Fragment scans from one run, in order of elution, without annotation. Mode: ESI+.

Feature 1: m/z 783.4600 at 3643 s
         m/e      rel_int
    184.0132            9
    197.1228            3
    291.2914            3
    293.3143            2
    340.0478           13
    341.0052            4
    342.0469           13
    389.4655           31
    390.4268           14
    391.4382           27
    407.4236          100
    408.4747           45
    409.4648           79
    496.5961            2
    524.5373            3
    599.5472            4
    600.5555           15
    658.7056            4
    723.4830           50
    724.6229           35
    764.9166            8
    766.4613           52

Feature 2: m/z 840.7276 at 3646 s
         m/e      rel_int
    146.9815           49
    184.0732           87
    196.7710            4
    198.0627            5
    207.9975            6
    236.0296            6
    248.9871            4
    292.3000           35
    293.3033           18
    294.3101            8
    379.8582            5
    462.5345            5
    502.0612            6
    584.2220            5
    655.5471            8
    656.6331           22
    657.6342          100
    674.4333            4
    678.6712            9
    781.6270           36
    802.8135            4
    818.8409            6

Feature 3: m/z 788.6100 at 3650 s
         m/e      rel_int
    184.0061          100
    184.9838            5
    603.5599           23
    647.6786           29

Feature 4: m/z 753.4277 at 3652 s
         m/e      rel_int
    340.0262           15
    361.3205           59
    362.2753           29
    364.2521           13
    365.2700           10
    379.3309          100
    389.3811            3
    390.3403            8
    392.2885           90
    393.2713           79
    414.2296            3
    612.5785           13
    628.6505            6
    629.6398            6
    694.5936            3
    696.6918            5
    697.6378            7
    709.5407           12
    710.6429            9
    734.8221            8
    735.6483           45
    736.4354           34

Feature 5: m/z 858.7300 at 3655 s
         m/e      rel_int
    184.0013           58
    184.9808           10
    673.5598            2
    696.7277          100
    697.4683            4
    717.7152            5
    799.5812            2
    840.7825            3
    841.6991            2

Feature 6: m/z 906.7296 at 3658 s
         m/e      rel_int
    184.0167          100
    283.2520            5
    287.0114            3
    311.3628            3
    577.5345            6
    579.3958            3
    594.4204            7
    605.7884            9
    607.6705            8
    620.6794            3
    633.7866            3
    646.5306            6
    723.7909            5
    765.7589           53
    770.7443           12
    782.8860            4
    821.6285            6
    824.7354            3
    846.7836            5
    847.7527           10
    888.9841            4
    889.9564            5

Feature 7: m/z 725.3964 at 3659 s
         m/e      rel_int
    333.3174           19
    340.0245           17
    350.7060            3
    351.3196           72
    361.2404           32
    362.2537           35
    364.2711          100
    365.2457           80
    542.5977            4
    584.5589            3
    600.4832            2
    601.5696           11
    605.5377            2
    627.6189           15
    666.5385           88
    667.3528            3
    669.5177            4
    681.5612            5
    682.4882            9
    706.7965           12
    707.7582           54
    708.4672           34

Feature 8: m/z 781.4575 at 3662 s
         m/e      rel_int
    339.9791           14
    389.3929           42
    407.3950          100
    656.6860            7
    657.7629            3
    721.6191            3
    722.5731            3
    764.3533           25

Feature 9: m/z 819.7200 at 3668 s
         m/e      rel_int
    184.0245          100
    185.0052           25
    186.0183            8
    463.2415           14
    464.3269            2
    481.2172            3
    547.5411            5
    548.5228           11
    634.6626           12
    673.7144           11
    674.7902            2
    678.7644            8
    695.7124           15
    759.6561            3
    760.6763            9
    761.5963            3
    800.9102            6
    801.7739           14
    802.8057            6

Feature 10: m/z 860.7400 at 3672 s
         m/e      rel_int
    120.9661            3
    184.0731          100
    185.0767           15
    186.0773            9
    207.9977            9
    283.0188           21
    284.0218            3
    578.5231            4
    680.6742            3

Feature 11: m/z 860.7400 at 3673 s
         m/e      rel_int
    184.0890            4
    282.9907            3
    589.5344            2
    675.7087            3
    680.7243            2
    696.7230           10
    697.7536           29
    698.7560          100
    842.8049            4
    843.8084            3
    860.7497            3

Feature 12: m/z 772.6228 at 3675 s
         m/e      rel_int
    184.0210          100
    185.0196            2
    194.9439            2
    504.3861            3
    631.5987           16
    713.5156            3
    729.6342           11
    754.7677            5
    755.6276            4

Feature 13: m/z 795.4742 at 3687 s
         m/e      rel_int
    184.0040           52
    184.9986            4
    339.9505           15
    403.4370           44
    421.4299          100
    457.2863            5
    495.5005            3
    521.4652            4
    522.5074            3
    523.5636           13
    524.5461            8
    549.5375            4
    648.6901            6
    653.6365            3
    654.6114           16
    670.7469           12
    671.6674            8
    735.5764           20
    736.5754           12
    776.8234            4
    777.8065           11
    778.5101           18

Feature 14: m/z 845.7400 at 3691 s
         m/e      rel_int
    184.0238          100
    185.0045           23
    186.0649            6
    235.9786            2
    459.2737            4
    505.3162            3
    507.2512            6
    660.6323            7
    682.7390            3
    683.7539            5
    690.8216            4
    704.7326           10
    719.6014            4
    720.7358            3
    721.7971            3
    731.6023            2
    785.5668            3
    786.6726            3
    787.5944            3
    826.7659           13
    827.7743           32
    828.7762            4

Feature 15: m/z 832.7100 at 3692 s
         m/e      rel_int
    184.0117          100
    185.0049           17
    186.0667            4
    561.5549            3
    575.6099            2
    689.7703            4
    690.7076            8
    691.7170           69
    706.6588            3
    745.5922            3
    773.5842           10
    813.8011            2
    814.7611            4

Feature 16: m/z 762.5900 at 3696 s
         m/e      rel_int
    184.0112          100
    185.0112           23
    186.0012            8
    378.3118            2
    577.5355           41
    621.6688           38
    744.6784            2
    745.6380            3

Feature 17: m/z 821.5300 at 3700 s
         m/e      rel_int
    184.0349           78
    185.0739           11
    445.5042           43
    446.5402           24
    447.5098           58
    463.4819          100
    464.4744           59
    465.4684           93
    521.5115           11
    522.5229           14
    547.5542           13
    548.5807           17
    549.5275           67
    550.5287           83
    578.6285           11
    649.5504           11
    674.6957           11
    696.6759           17
    761.6606           16
    762.5870           21
    803.7928           31
    804.6768           40

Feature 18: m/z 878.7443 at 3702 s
         m/e      rel_int
    467.3436            2
    579.4931           68
    580.1746            2
    603.5726          100
    604.3376            3
    819.6863            9
    861.6885           13
    878.7477            3

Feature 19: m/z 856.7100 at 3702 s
         m/e      rel_int
    183.9954          100
    184.9072            3
    281.1318           21
    575.4647           44
    577.5359            3
    578.6186            2
    579.6007            4
    580.5651            7
    581.5542            6
    592.5994            2
    599.5196           22
    601.4584           52
    715.6992           27
    769.4999            9
    770.5875            4
    796.6734            7
    797.6162            7
    798.6917            3
    838.8944            3
    839.7557            3

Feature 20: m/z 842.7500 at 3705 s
         m/e      rel_int
     91.9494            4
    111.0918            3
    158.9499            3
    184.0731          100
    249.0699            4
    284.8536            4
    312.3242           10
    368.3937            7
    560.0170            4
    643.3470            4
    662.6813           42
    669.8321            5
    683.3143            4
    715.8178            4
    716.9784            5

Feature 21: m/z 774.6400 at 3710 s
         m/e      rel_int
    184.0388          100
    184.9919            3
    385.2672            3
    390.2714            9
    589.6456            3
    633.6012           12
    731.5524           13
    756.6891            4

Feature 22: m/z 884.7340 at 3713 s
         m/e      rel_int
    184.0313            7
    281.1564           15
    283.0234           12
    293.3181            4
    311.2592            6
    539.4918           94
    601.5316           56
    602.5060           47
    603.5845           12
    609.5513          100
    610.2754            5
    624.5904            8
    625.5466           39
    626.5727           20
    627.5094           75
    628.4538            4
    743.8326            9
    797.5699            7
    825.7790            7
    849.5557            3
    866.7921           10
    867.7766           52

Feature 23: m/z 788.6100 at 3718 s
         m/e      rel_int
    184.0448          100
    184.9430            6
    603.6106           37
    647.6926           10
    729.5341            3
    770.6877            2
    771.7482            2

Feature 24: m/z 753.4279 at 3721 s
         m/e      rel_int
    339.9979           16
    361.2977           56
    362.2523           30
    364.2668           13
    365.2911            9
    379.3376           86
    390.3607            7
    391.2729            4
    392.2834          100
    393.2773           83
    481.4790            4
    482.5172            4
    510.5518            4
    612.5840           16
    629.5222            6
    694.5709            7
    697.6622           22
    709.5287           10
    710.5439           11
    734.9956            9
    735.7120           44
    736.4708           29

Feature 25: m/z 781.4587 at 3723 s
         m/e      rel_int
    184.0199            5
    339.9774           13
    389.3866           48
    392.2535            8
    393.2706            5
    407.3990          100
    420.3845            5
    421.2989            3
    509.5438            7
    510.4825            5
    521.6025            3
    535.5758            3
    597.5786            3
    639.7012            3
    640.6144            6
    656.6683           15
    657.6100            8
    721.5289           16
    722.5189           11
    762.6578            3
    763.8005           11
    764.4937           21

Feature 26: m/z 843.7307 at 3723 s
         m/e      rel_int
    184.0355          100
    185.0117           10
    505.2946            2
    659.6407            3
    682.7679            2
    703.6992           45
    704.3843            2
    825.8287           15
    826.7943           24

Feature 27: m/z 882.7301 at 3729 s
         m/e      rel_int
    184.0045           95
    185.0175            9
    197.0080          100
    283.0035           11
    551.6038            6
    579.6432            6
    599.5737           20
    600.5454            8
    601.5606           12
    622.6136           29
    623.5276            7
    625.5366           16
    681.7062           41
    741.7668           63
    795.6275           14
    796.5577            7
    797.6429            7
    822.8708            7
    823.6771           26
    864.1357            7
    865.0590           14
    865.7833           66

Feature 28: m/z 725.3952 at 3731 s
         m/e      rel_int
    237.2323            2
    266.2354            2
    333.4137           10
    340.0413           13
    351.3034           68
    352.2735            2
    361.2600           28
    362.2696           29
    364.2179           94
    365.2505           86
    542.5690            4
    584.6109            2
    599.5467            2
    601.5513           12
    627.6595           18
    666.5293          100
    682.5808           10
    706.7291            8
    707.7354           54
    708.4656           25

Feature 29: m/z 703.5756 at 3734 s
         m/e      rel_int
    184.0272          100
    184.8867            3
    339.2513            4
    340.2635            4
    364.2618           12
    365.2750           13
    605.5405            2
    685.6321           20

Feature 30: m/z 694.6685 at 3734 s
         m/e      rel_int
    118.8752            5
    184.0731          100
    185.0778           23
    186.0770           13
    207.0298            6
    220.7703            6
    251.0067            5
    294.2961            5
    309.2783           68
    310.2828           15
    311.2943           77
    313.3313            7
    323.2670            5
    333.1614            7
    515.4461            6
    582.9961            6
    627.4948            6
    676.6877           30
    684.6359            6

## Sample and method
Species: Homo sapiens
Acquired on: LTQ Orbitrap Velos
Preparation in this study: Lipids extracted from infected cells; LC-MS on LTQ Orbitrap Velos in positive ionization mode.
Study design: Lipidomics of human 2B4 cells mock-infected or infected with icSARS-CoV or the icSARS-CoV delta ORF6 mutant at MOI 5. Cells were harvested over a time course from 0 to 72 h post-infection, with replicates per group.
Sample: method: lipidomics, positive ionization, LTQ Orbitrap Velos; material: cells; treatment: icSARS-CoV delta ORF6 mutant infection; dose: MOI 5; strain: 2B4; time: 24 h post-infection
Project: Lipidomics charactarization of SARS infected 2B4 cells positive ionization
